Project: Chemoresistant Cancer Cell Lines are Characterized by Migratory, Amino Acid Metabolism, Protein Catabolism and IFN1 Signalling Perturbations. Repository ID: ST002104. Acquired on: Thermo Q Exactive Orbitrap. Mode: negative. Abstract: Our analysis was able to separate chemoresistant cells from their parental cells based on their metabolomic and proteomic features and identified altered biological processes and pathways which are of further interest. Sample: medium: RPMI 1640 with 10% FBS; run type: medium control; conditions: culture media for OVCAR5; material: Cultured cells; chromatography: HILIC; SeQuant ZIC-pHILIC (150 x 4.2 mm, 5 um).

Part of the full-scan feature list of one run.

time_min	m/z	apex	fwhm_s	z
14.17	316.726	5.3e6	10	-
14.19	312.731	1.7e7	10	1
14.19	310.733	8.2e6	10	-
14.19	214.832	8.0e6	11	-
14.19	212.834	7.1e6	11	1
14.19	216.830	3.5e6	11	-
14.20	310.114	1.0e7	6	1
14.20	195.051	3.7e6	13	-
14.22	130.051	1.9e7	15	1
14.23	223.798	3.9e7	22	1
14.23	221.800	2.6e7	14	-
14.23	123.902	1.9e7	20	-
14.23	125.900	1.3e7	20	-
14.23	227.793	6.0e6	13	-
14.23	127.897	2.6e6	23	-
14.26	89.024	6.8e6	7	-
14.26	101.024	3.2e6	5	-
14.35	101.024	5.5e6	7	-
14.38	89.024	1.2e7	11	1
14.40	179.056	4.0e7	19	1
14.40	359.119	1.5e7	15	1
14.40	119.035	7.7e6	18	-
14.40	143.035	4.7e6	21	-
14.43	89.024	1.2e7	3	1
14.43	161.045	8.9e6	24	1
14.43	113.024	7.7e6	21	1
14.43	101.024	5.8e6	12	-
14.46	89.024	1.1e7	5	-
14.50	197.808	1.6e7	4	-
14.50	195.811	1.3e7	4	-
14.50	199.805	7.2e6	5	-
14.50	162.839	5.7e6	5	-
14.50	160.842	5.6e6	5	-
14.52	266.087	2.9e6	15	-
14.54	89.024	9.8e6	12	-
14.55	118.051	1.0e7	13	1
14.55	154.062	6.9e6	31	-
14.55	157.036	6.9e6	15	1
14.55	214.992	2.8e6	12	-
14.60	215.073	2.8e6	13	-
14.63	96.970	5.9e7	19	-
14.66	98.967	2.4e7	18	-
14.69	195.051	1.4e7	15	1
14.70	215.024	6.8e6	5	-
14.76	89.024	7.0e6	8	-
14.79	215.067	2.8e6	5	-
14.81	214.992	3.7e6	6	-
14.85	214.999	3.1e6	5	-
14.88	215.004	2.6e6	29	-
14.95	215.032	8.2e8	43	1
14.95	171.831	1.6e7	18	-
14.96	169.834	2.9e7	19	-
14.96	395.095	3.8e6	45	-
14.98	167.836	2.1e7	19	-
14.98	325.125	1.9e7	15	1
14.98	146.065	1.1e7	15	1
14.99	89.024	1.1e7	14	-
14.99	237.126	3.8e6	55	-
15.01	215.016	6.0e6	25	-
15.02	145.062	2.1e8	16	-
15.02	173.830	4.1e6	34	-
15.04	181.038	1.6e7	16	1
15.04	127.051	6.2e6	15	-
15.04	152.059	2.7e6	16	-
15.05	146.046	6.8e7	15	1
15.05	326.109	2.9e6	18	1
15.08	203.020	2.5e6	24	-
15.11	134.865	2.2e8	76	-
15.11	132.868	1.8e8	76	-
15.11	136.862	8.1e7	76	-
15.11	89.024	9.3e6	9	-
15.13	487.305	5.5e6	45	-
15.19	138.860	1.1e7	77	-
15.25	274.104	3.7e6	10	1
15.31	170.833	5.1e7	25	-
15.31	172.830	3.9e7	25	-
15.31	168.836	3.3e7	25	-
15.31	115.003	2.8e6	11	-
15.31	189.988	2.7e6	11	-
15.32	132.030	1.4e8	10	1
15.32	174.828	1.7e7	25	-
15.32	137.040	5.7e6	9	-
15.32	176.825	4.2e6	25	-
15.32	287.049	3.3e6	8	1
15.37	167.023	3.3e6	8	-
15.37	113.035	2.6e6	9	-
15.38	131.046	2.6e7	9	1
15.49	195.976	4.5e6	10	-
15.49	140.976	4.0e6	10	-
15.49	142.973	3.8e6	10	-
15.49	193.979	3.4e6	10	-
15.51	112.985	5.5e6	45	-
15.52	301.982	3.0e6	10	-
15.61	145.050	1.9e8	41	1
15.61	96.970	9.4e7	61	1
15.61	128.035	1.5e7	37	1
15.61	92.928	3.7e6	7	-
15.61	94.925	2.8e6	19	-
15.63	170.833	5.8e7	5	-
15.63	172.830	4.3e7	5	1
15.63	168.836	3.6e7	5	-
15.63	215.032	8.8e6	5	1
15.63	176.825	4.9e6	5	-
15.63	154.062	2.8e6	5	-
15.63	124.007	2.6e6	8	-
15.64	214.783	1.1e7	6	-
15.64	216.780	1.1e7	6	1
15.64	169.834	1.0e7	5	-
15.64	167.836	8.3e6	5	-
15.64	171.831	5.6e6	5	-
15.64	212.785	4.9e6	6	-
15.67	222.764	6.2e6	14	-
15.69	224.762	4.8e6	14	-
15.71	117.019	1.6e7	11	1
15.71	174.088	2.9e6	13	1
15.72	89.024	1.5e7	20	-
15.74	147.030	3.1e6	12	1
15.75	201.149	2.4e7	67	1
15.75	239.899	4.8e6	8	1
15.75	255.232	4.4e6	102	1
15.75	237.902	3.7e6	9	-
15.78	182.810	3.7e6	19	-
15.78	220.766	2.5e6	14	-
15.80	178.815	4.4e7	18	-
15.80	176.817	2.5e7	17	-
15.80	180.813	2.2e7	17	-
15.80	104.035	2.1e7	5	1
15.80	267.747	3.2e6	15	-
15.84	231.059	2.8e6	11	-
15.87	89.024	1.2e7	6	-
15.89	278.711	8.4e6	16	-
15.90	276.713	9.0e6	16	-
15.90	274.715	3.6e6	16	-
15.93	227.793	4.9e6	165	-
15.93	280.709	4.2e6	18	-
15.93	94.980	2.8e6	71	-
15.95	487.305	4.2e6	16	-
15.98	232.763	4.4e7	11	-
15.98	234.761	3.3e7	11	-
15.98	230.766	2.3e7	11	-
15.98	236.759	1.2e7	11	-
16.01	89.024	9.9e6	36	-
16.02	223.798	3.6e7	204	-
16.02	221.800	2.3e7	205	-
16.02	123.902	2.3e7	79	-
16.02	225.795	2.0e7	181	-
16.02	125.900	1.5e7	83	-
16.02	312.731	1.4e7	78	-
16.02	314.728	1.0e7	78	-
16.02	212.834	9.0e6	46	-
16.02	310.733	6.9e6	78	-
16.02	316.726	4.0e6	78	-
16.02	216.830	3.8e6	49	-
16.02	127.897	3.4e6	78	-
16.04	214.832	1.1e7	48	-
16.05	314.905	5.3e6	22	-
16.07	216.928	5.3e6	30	-
16.08	98.973	2.5e6	6	-
16.10	158.925	3.6e6	14	-
16.12	292.923	2.6e8	15	1
16.12	510.858	5.1e6	17	-
16.12	782.806	4.9e6	10	-
16.12	608.835	3.7e6	15	-
16.12	840.308	3.5e6	8	1
16.13	194.946	4.5e8	15	1
16.13	96.969	3.3e8	9	1
16.13	176.936	1.3e8	15	1
16.13	390.899	1.1e8	13	1
16.13	488.876	5.3e7	12	1
16.13	586.853	2.3e7	12	1
16.13	684.829	8.7e6	10	-
16.13	412.881	6.6e6	19	-
16.13	174.947	3.1e6	17	-
16.15	512.822	4.6e6	16	-
16.15	132.946	4.5e6	16	-
16.15	889.296	3.7e6	8	1
16.15	791.320	3.6e6	10	1
16.16	254.913	3.4e6	12	-
16.16	610.798	3.3e6	18	-
16.16	334.879	2.6e6	14	-
16.18	414.845	2.7e6	18	-
16.31	434.969	3.5e6	12	1
16.33	336.993	1.2e7	12	1
16.34	239.016	3.0e7	13	1
16.49	130.087	3.9e6	234	-
16.59	133.014	1.8e7	10	1
16.66	134.865	1.4e8	45	-
16.66	132.868	1.2e8	45	-
16.66	96.969	6.5e7	15	1
16.66	136.862	5.3e7	36	-
16.66	138.860	6.6e6	36	-
16.66	178.815	4.7e6	4	-
16.66	176.817	3.1e6	4	-
16.75	232.763	8.1e7	165	-
16.75	234.761	5.9e7	165	-
16.75	230.766	4.1e7	167	-
16.75	236.758	2.1e7	176	-
16.75	238.756	4.0e6	125	-
16.94	335.157	3.8e6	16	1
16.95	94.980	2.5e6	18	-
16.97	89.024	5.4e6	16	-
17.21	254.913	2.6e6	19	-
17.27	179.056	2.4e7	13	1
17.27	277.032	1.3e7	12	1
17.33	194.868	3.2e6	55	-
17.39	94.980	2.5e6	86	-
17.47	328.664	3.1e6	183	-
17.50	96.969	1.1e7	21	-
17.51	332.659	9.6e6	184	-
17.68	89.024	4.0e6	5	-
17.95	118.897	3.3e6	233	-
17.97	96.969	7.5e6	12	-
18.04	212.800	5.8e6	188	-
18.17	114.901	1.8e7	234	-
18.17	296.762	1.1e7	199	-
18.17	330.662	7.9e6	184	-
18.17	216.795	4.8e6	187	-
18.30	116.899	1.5e7	238	-
18.32	89.024	3.6e6	8	-
18.33	214.798	8.6e6	187	-
18.33	334.657	6.0e6	184	-
18.36	203.834	2.9e7	223	-
18.36	294.764	1.7e7	199	-
18.36	207.830	1.4e7	222	-
18.36	292.767	1.1e7	199	-
18.36	298.760	3.4e6	193	-
18.36	530.453	2.7e6	77	-
18.42	89.024	3.3e6	11	-
18.56	199.969	7.5e6	14	1
18.61	89.024	3.0e6	3	-
18.64	96.969	5.7e6	10	-
18.64	89.024	3.4e6	12	-
18.68	96.960	4.1e6	4	-
18.71	191.019	1.5e8	25	1
18.71	288.918	8.0e6	10	1
18.76	288.987	9.0e6	16	1
18.76	173.009	7.1e6	14	1
18.76	111.008	3.0e6	23	-
18.82	96.960	2.7e7	10	-
18.83	194.927	5.1e7	11	-
18.83	196.923	4.4e6	11	-
18.91	205.832	3.5e7	233	-
18.91	96.969	4.6e6	13	-
18.91	89.024	3.3e6	15	-
19.14	96.969	4.4e6	5	-
19.35	89.024	3.0e6	27	-
19.37	96.969	4.2e6	19	-
19.66	96.969	3.8e6	50	-
19.84	89.024	2.6e6	9	-
20.01	89.024	2.7e6	15	-
20.25	89.024	2.7e6	13	-
20.55	89.024	2.5e6	22	-
20.65	96.969	2.9e6	15	-
20.78	96.969	2.9e6	10	-
21.05	96.969	3.1e6	14	-
21.15	131.082	1.0e7	10	1
21.16	96.969	3.1e6	11	-
21.38	96.969	3.0e6	13	-
21.66	96.969	3.2e6	13	-
21.88	145.098	8.0e6	12	1
21.92	96.969	3.8e6	17	-
22.11	96.969	3.6e6	13	-
22.57	96.969	3.4e6	19	-
22.87	96.969	3.4e6	5	-
23.15	173.104	6.8e7	24	1
23.15	347.215	3.3e6	19	1
23.16	131.082	5.0e6	24	1
23.83	232.763	7.0e6	160	-
23.83	234.761	5.1e6	160	-
23.83	230.766	3.6e6	161	-
24.05	96.969	2.7e6	16	-
24.32	96.969	2.6e6	31	-
24.95	96.969	2.7e6	9	-
26.97	94.980	3.2e6	8	-
26.98	172.830	4.4e6	5	-
26.98	221.800	3.9e6	7	-
27.00	123.902	7.7e6	8	1
27.00	223.798	5.8e6	7	1
27.00	170.833	5.6e6	5	-
27.00	312.730	5.1e6	6	1
27.00	168.836	3.7e6	5	-
27.01	214.832	1.0e7	7	1
27.01	212.834	8.3e6	7	1
27.01	310.733	2.6e6	6	-
27.03	94.980	2.3e7	5	-
27.03	169.834	2.6e6	6	-
27.04	303.765	5.3e6	7	1
27.04	301.767	3.3e6	7	-
27.06	96.969	1.8e7	4	-
27.06	172.958	2.6e6	8	-
27.07	94.980	3.4e7	5	1
27.07	174.947	3.9e6	6	-
27.11	96.969	2.3e7	11	-
27.11	194.946	4.2e6	8	-
27.12	94.993	2.6e6	8	-
27.18	166.054	1.2e7	46	1
27.23	114.936	2.7e7	22	1
27.27	549.305	3.0e6	27	1
27.30	199.170	2.0e7	16	1
27.30	203.868	1.5e7	23	1
27.30	207.865	3.1e6	22	-
27.32	294.799	6.1e6	25	1
27.32	292.801	4.6e6	25	1
27.41	514.329	1.6e7	35	1
27.45	225.160	4.9e7	37	1
27.45	283.264	8.2e6	31	1
27.50	677.494	1.8e7	32	-
27.51	740.499	1.4e7	31	-
27.51	487.305	6.3e6	19	1
27.53	513.328	4.7e7	34	-
27.53	451.328	4.2e7	35	1
27.53	255.232	3.8e7	32	1
27.53	105.936	2.6e6	21	-
27.56	265.147	5.4e6	27	1
27.58	227.201	5.3e7	25	1
27.58	241.217	5.4e6	27	1
27.59	739.496	3.3e7	30	-
27.59	678.498	7.5e6	30	-
27.59	741.502	3.7e6	32	-
27.59	309.173	3.1e6	24	1
27.79	132.868	1.6e7	22	-
27.79	136.862	6.6e6	20	-
27.80	134.865	2.0e7	20	-
27.92	232.763	2.5e7	21	-
27.92	234.761	1.8e7	22	-
27.92	230.766	1.4e7	21	-
27.92	236.758	6.9e6	21	-
27.92	332.659	3.4e6	20	-
27.92	330.662	3.2e6	17	-
28.20	96.935	8.6e6	16	-
28.31	96.935	1.0e7	6	-
28.82	96.935	1.6e7	33	-
28.82	178.866	4.9e6	103	-
28.82	305.728	3.0e6	91	-
28.88	187.866	1.5e7	88	-
28.88	176.868	5.7e6	94	-
28.98	185.868	1.7e7	87	-
28.98	189.864	3.3e6	86	-
29.01	96.935	1.6e7	5	-
29.08	96.935	1.6e7	7	-
29.28	303.730	4.0e6	82	-
29.69	96.935	1.1e7	7	-
29.80	96.935	1.1e7	23	-
31.02	96.935	7.5e6	6	-
31.11	96.935	7.4e6	9	-
31.33	96.935	7.1e6	10	-
31.52	96.935	6.8e6	4	-
31.75	96.935	6.1e6	4	-
31.84	96.935	6.9e6	9	-
